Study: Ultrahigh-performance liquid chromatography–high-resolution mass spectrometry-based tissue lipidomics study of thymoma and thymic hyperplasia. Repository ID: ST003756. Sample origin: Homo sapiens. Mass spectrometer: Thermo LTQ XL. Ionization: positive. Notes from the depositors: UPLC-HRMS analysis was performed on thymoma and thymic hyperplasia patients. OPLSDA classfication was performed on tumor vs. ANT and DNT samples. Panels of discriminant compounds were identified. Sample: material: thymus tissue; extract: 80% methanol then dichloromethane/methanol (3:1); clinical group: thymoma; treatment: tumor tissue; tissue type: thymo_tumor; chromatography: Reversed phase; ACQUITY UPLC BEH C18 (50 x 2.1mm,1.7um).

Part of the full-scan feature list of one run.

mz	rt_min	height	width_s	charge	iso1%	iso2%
436.341	1.92	4.0e4	8	1	20	-
367.335	1.96	1.1e5	7	1	21	-
419.337	1.96	4.9e4	7	1	14	-
464.394	1.96	2.2e4	10	1	19	-
527.401	1.96	1.6e4	7	2	54	-
536.369	1.97	4.8e4	8	1	18	-
510.354	1.99	8.1e4	7	1	15	-
401.340	2.01	3.1e4	7	1	18	-
376.341	2.01	2.8e4	9	1	10	-
741.580	2.01	2.1e4	7	1	48	-
742.634	2.03	1.8e4	9	1	52	-
992.742	2.03	1.2e4	7	1	56	-
814.558	2.05	6.0e4	28	1	41	5
770.666	2.05	4.9e4	9	1	39	9
429.278	2.05	4.0e4	9	1	15	-
489.335	2.05	2.1e4	10	1	23	-
368.424	2.08	5.8e4	9	1	16	-
856.568	2.08	3.9e4	13	1	45	7
858.583	2.08	2.2e4	67	-	-	-
948.716	2.08	1.2e4	9	1	53	-
397.342	2.10	7.7e4	9	1	14	-
268.300	2.10	6.0e4	9	1	12	-
300.271	2.10	5.6e4	8	1	9	4
457.399	2.10	5.3e4	8	1	14	-
113.107	2.13	8.4e4	49	-	-	-
184.073	2.13	3.7e4	116	-	-	-
859.586	2.13	1.2e4	64	-	-	-
355.331	2.15	7.6e4	9	1	11	-
904.689	2.15	1.4e4	9	1	49	20
460.267	2.15	1.1e4	52	1	34	-
326.287	2.19	2.0e4	8	1	19	-
381.346	2.19	1.8e4	8	-	-	-
186.043	2.23	1.5e4	150	-	-	-
860.663	2.24	1.4e4	8	1	34	-
118.086	2.32	8.3e4	20	-	-	-
538.143	2.32	4.0e4	8	1	24	19
816.638	2.32	1.6e4	8	1	44	-
177.033	2.35	1.2e5	50	-	-	-
814.520	2.35	1.6e4	12	1	38	-
504.358	2.37	2.9e4	8	1	23	-
